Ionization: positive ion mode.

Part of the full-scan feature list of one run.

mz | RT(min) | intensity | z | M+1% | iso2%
101.076 | 10.97 | 9.1e0 | - | - | -
159.971 | 10.98 | 1.2e1 | - | - | -
114.019 | 10.98 | 8.1e0 | - | - | -
145.957 | 10.99 | 9.1e0 | - | - | -
488.251 | 11.00 | 8.1e0 | - | - | -
141.007 | 11.01 | 1.6e1 | - | - | -
172.003 | 11.03 | 8.1e0 | - | - | -
155.005 | 11.04 | 2.9e1 | - | - | -
159.968 | 11.04 | 1.2e1 | - | - | -
102.132 | 11.04 | 1.1e1 | - | - | -
110.521 | 11.05 | 7.1e0 | - | - | -
130.969 | 11.06 | 1.8e1 | - | - | -
201.013 | 11.07 | 2.6e1 | - | - | -
102.096 | 11.07 | 1.7e1 | - | - | -
101.071 | 11.07 | 1.4e1 | - | - | -
258.892 | 11.07 | 1.2e1 | - | - | -
156.012 | 11.07 | 6.6e0 | - | - | -
277.224 | 11.08 | 3.7e1 | - | - | -
633.204 | 11.08 | 1.9e1 | - | - | -
144.975 | 11.08 | 1.0e1 | - | - | -
142.967 | 11.08 | 7.1e0 | - | - | -
559.169 | 11.09 | 1.1e1 | - | - | -
112.520 | 11.09 | 1.6e1 | - | - | -
479.305 | 11.10 | 3.7e1 | - | - | -
156.988 | 11.10 | 1.0e1 | - | - | -
579.290 | 11.11 | 4.6e1 | - | - | -
184.994 | 11.11 | 2.6e1 | - | - | -
223.997 | 11.11 | 1.1e1 | - | - | -
601.259 | 11.11 | 7.1e0 | - | - | -
620.243 | 11.14 | 6.1e0 | - | - | -
581.320 | 11.14 | 5.1e0 | - | - | -
169.981 | 11.14 | 1.1e1 | - | - | -
101.510 | 11.14 | 6.1e0 | - | - | -
412.217 | 11.14 | 6.1e0 | - | - | -
100.960 | 11.14 | 5.1e0 | - | - | -
111.985 | 11.15 | 1.9e1 | - | - | -
112.974 | 11.15 | 8.8e0 | - | - | -
107.078 | 11.15 | 5.1e0 | - | - | -
287.635 | 11.16 | 1.1e1 | - | - | -
619.275 | 11.17 | 1.0e1 | - | - | -
145.962 | 11.18 | 1.6e1 | - | - | -
452.255 | 11.18 | 1.3e1 | - | - | -
100.511 | 11.19 | 3.8e1 | - | - | -
125.972 | 11.19 | 7.7e0 | - | - | -
521.666 | 11.19 | 5.1e0 | - | - | -
156.983 | 11.21 | 1.1e1 | - | - | -
171.997 | 11.21 | 9.1e0 | - | - | -
111.523 | 11.22 | 3.4e1 | - | - | -
184.989 | 11.22 | 2.5e1 | - | - | -
497.312 | 11.22 | 1.8e1 | - | - | -
130.969 | 11.23 | 2.1e1 | - | - | -
140.999 | 11.23 | 1.9e1 | - | - | -
334.244 | 11.24 | 2.0e1 | - | - | -
201.012 | 11.24 | 1.8e1 | - | - | -
145.967 | 11.24 | 1.2e1 | - | - | -
101.007 | 11.24 | 5.1e0 | - | - | -
183.995 | 11.25 | 6.9e0 | - | - | -
149.024 | 11.25 | 5.1e0 | - | - | -
527.241 | 11.26 | 1.8e1 | - | - | -
243.891 | 11.26 | 9.1e0 | - | - | -
469.241 | 11.27 | 2.9e1 | - | - | -
223.993 | 11.27 | 1.4e1 | - | - | -
145.960 | 11.28 | 1.1e1 | - | - | -
488.248 | 11.29 | 2.2e1 | - | - | -
184.988 | 11.31 | 2.6e1 | - | - | -
142.967 | 11.31 | 9.2e0 | - | - | -
144.990 | 11.31 | 1.0e1 | - | - | -
580.283 | 11.32 | 1.2e1 | - | - | -
115.970 | 11.33 | 3.0e1 | - | - | -
165.988 | 11.33 | 1.3e1 | - | - | -
114.968 | 11.33 | 7.0e0 | - | - | -
112.963 | 11.34 | 9.2e0 | - | - | -
102.090 | 11.35 | 1.1e1 | - | - | -
114.017 | 11.35 | 5.8e0 | - | - | -
101.012 | 11.36 | 9.1e0 | - | - | -
182.982 | 11.37 | 3.7e1 | - | - | -
336.266 | 11.37 | 2.4e1 | - | - | -
619.251 | 11.37 | 8.1e0 | - | - | -
223.989 | 11.38 | 1.1e1 | - | - | -
144.985 | 11.38 | 1.0e1 | - | - | -
140.961 | 11.38 | 7.4e0 | - | - | -
115.965 | 11.39 | 2.5e1 | - | - | -
145.956 | 11.39 | 1.5e1 | - | - | -
130.972 | 11.40 | 2.6e1 | - | - | -
112.520 | 11.40 | 2.1e1 | - | - | -
101.511 | 11.40 | 1.0e1 | - | - | -
558.190 | 11.40 | 9.1e0 | - | - | -
633.190 | 11.41 | 1.8e1 | - | - | -
460.296 | 11.42 | 6.1e0 | - | - | -
102.035 | 11.42 | 5.1e0 | - | - | -
635.216 | 11.42 | 1.5e1 | - | - | -
529.253 | 11.42 | 1.0e1 | - | - | -
333.253 | 11.43 | 2.6e1 | - | - | -
452.247 | 11.43 | 2.1e1 | - | - | -
100.015 | 11.43 | 1.5e1 | - | - | -
258.892 | 11.43 | 7.1e0 | - | - | -
139.994 | 11.45 | 3.9e1 | - | - | -
261.225 | 11.45 | 1.4e1 | - | - | -
287.630 | 11.46 | 1.2e1 | - | - | -
568.247 | 11.47 | 1.0e1 | - | - | -
112.518 | 11.48 | 1.5e1 | - | - | -
156.007 | 11.48 | 5.1e0 | - | - | -
165.987 | 11.49 | 1.8e1 | - | - | -
507.268 | 11.49 | 1.2e1 | - | - | -
487.256 | 11.50 | 4.1e1 | - | - | -
158.965 | 11.51 | 4.0e1 | - | - | -
130.968 | 11.53 | 1.9e1 | - | - | -
470.253 | 11.53 | 8.1e0 | - | - | -
140.997 | 11.54 | 2.1e1 | - | - | -
100.011 | 11.54 | 1.2e1 | - | - | -
137.985 | 11.54 | 5.8e0 | - | - | -
333.249 | 11.55 | 2.1e1 | - | - | -
110.523 | 11.55 | 9.1e0 | - | - | -
101.509 | 11.55 | 6.1e0 | - | - | -
479.312 | 11.56 | 4.1e1 | - | - | -
117.964 | 11.56 | 1.5e1 | - | - | -
102.094 | 11.56 | 1.3e1 | - | - | -
163.993 | 11.56 | 8.1e0 | - | - | -
137.961 | 11.56 | 6.3e0 | - | - | -
139.995 | 11.57 | 4.1e1 | - | - | -
479.294 | 11.57 | 4.1e1 | - | - | -
619.249 | 11.57 | 1.0e1 | - | - | -
113.017 | 11.58 | 2.4e1 | - | - | -
335.269 | 11.58 | 4.3e1 | - | - | -
102.092 | 11.60 | 1.0e1 | - | - | -
101.509 | 11.61 | 8.4e0 | - | - | -
635.199 | 11.61 | 7.1e0 | - | - | -
558.170 | 11.62 | 8.1e0 | - | - | -
128.957 | 11.63 | 2.9e1 | - | - | -
117.966 | 11.63 | 1.1e1 | - | - | -
151.981 | 11.63 | 5.1e0 | - | - | -
158.965 | 11.64 | 3.9e1 | - | - | -
261.222 | 11.64 | 1.2e1 | - | - | -
109.025 | 11.64 | 5.8e0 | - | - | -
171.994 | 11.65 | 5.3e0 | - | - | -
112.519 | 11.66 | 1.8e1 | - | - | -
102.096 | 11.66 | 1.1e1 | - | - | -
242.893 | 11.66 | 6.1e0 | - | - | -
452.251 | 11.67 | 1.1e1 | - | - | -
140.960 | 11.68 | 2.0e1 | - | - | -
139.016 | 11.68 | 5.1e0 | - | - | -
111.524 | 11.69 | 2.9e1 | - | - | -
169.982 | 11.69 | 1.3e1 | - | - | -
158.007 | 11.69 | 1.0e1 | - | - | -
201.008 | 11.70 | 1.7e1 | - | - | -
354.277 | 11.70 | 1.3e1 | - | - | -
529.273 | 11.71 | 7.5e0 | - | - | -
101.512 | 11.72 | 5.1e0 | - | - | -
241.890 | 11.73 | 2.4e1 | - | - | -
159.973 | 11.73 | 1.1e1 | - | - | -
496.350 | 11.74 | 2.1e1 | - | - | -
117.962 | 11.74 | 1.4e1 | - | - | -
184.992 | 11.75 | 4.1e1 | - | - | -
101.076 | 11.75 | 1.3e1 | - | - | -
303.235 | 11.75 | 5.1e0 | - | - | -
101.972 | 11.76 | 5.1e0 | - | - | -
337.276 | 11.77 | 2.2e1 | - | - | -
110.526 | 11.78 | 7.1e0 | - | - | -
243.893 | 11.79 | 1.5e1 | - | - | -
171.987 | 11.80 | 6.9e0 | - | - | -
522.285 | 11.80 | 2.3e1 | - | - | -
140.956 | 11.80 | 1.1e1 | - | - | -
158.965 | 11.81 | 4.1e1 | - | - | -
111.523 | 11.81 | 3.5e1 | - | - | -
113.014 | 11.81 | 1.6e1 | - | - | -
163.998 | 11.81 | 1.0e1 | - | - | -
124.962 | 11.81 | 7.4e0 | - | - | -
178.991 | 11.82 | 8.1e0 | - | - | -
335.258 | 11.85 | 1.4e1 | - | - | -
101.967 | 11.85 | 5.1e0 | - | - | -
110.520 | 11.86 | 7.3e0 | - | - | -
245.882 | 11.86 | 7.1e0 | - | - | -
102.033 | 11.86 | 5.1e0 | - | - | -
223.997 | 11.86 | 2.1e1 | - | - | -
144.985 | 11.86 | 1.3e1 | - | - | -
100.015 | 11.87 | 1.5e1 | - | - | -
410.353 | 11.87 | 6.1e0 | - | - | -
496.347 | 11.88 | 1.6e1 | - | - | -
158.002 | 11.88 | 1.1e1 | - | - | -
142.964 | 11.88 | 9.1e0 | - | - | -
485.395 | 11.89 | 1.3e1 | - | - | -
149.955 | 11.89 | 6.1e0 | - | - | -
165.991 | 11.90 | 2.1e1 | - | - | -
528.418 | 11.90 | 1.9e1 | - | - | -
117.965 | 11.90 | 1.1e1 | - | - | -
485.384 | 11.90 | 1.0e1 | - | - | -
101.013 | 11.90 | 7.1e0 | - | - | -
107.071 | 11.90 | 5.1e0 | - | - | -
102.510 | 11.90 | 5.1e0 | - | - | -
241.892 | 11.91 | 2.8e1 | - | - | -
423.344 | 11.91 | 1.7e1 | - | - | -
498.407 | 11.91 | 1.4e1 | - | - | -
151.979 | 11.91 | 6.1e0 | - | - | -
454.373 | 11.92 | 2.3e1 | - | - | -
102.132 | 11.92 | 8.1e0 | - | - | -
445.321 | 11.93 | 3.4e1 | 1 | 41 | -
184.993 | 11.93 | 3.2e1 | - | - | -
130.975 | 11.93 | 1.7e1 | - | - | -
102.093 | 11.93 | 1.4e1 | - | - | -
352.315 | 11.93 | 1.0e1 | - | - | -
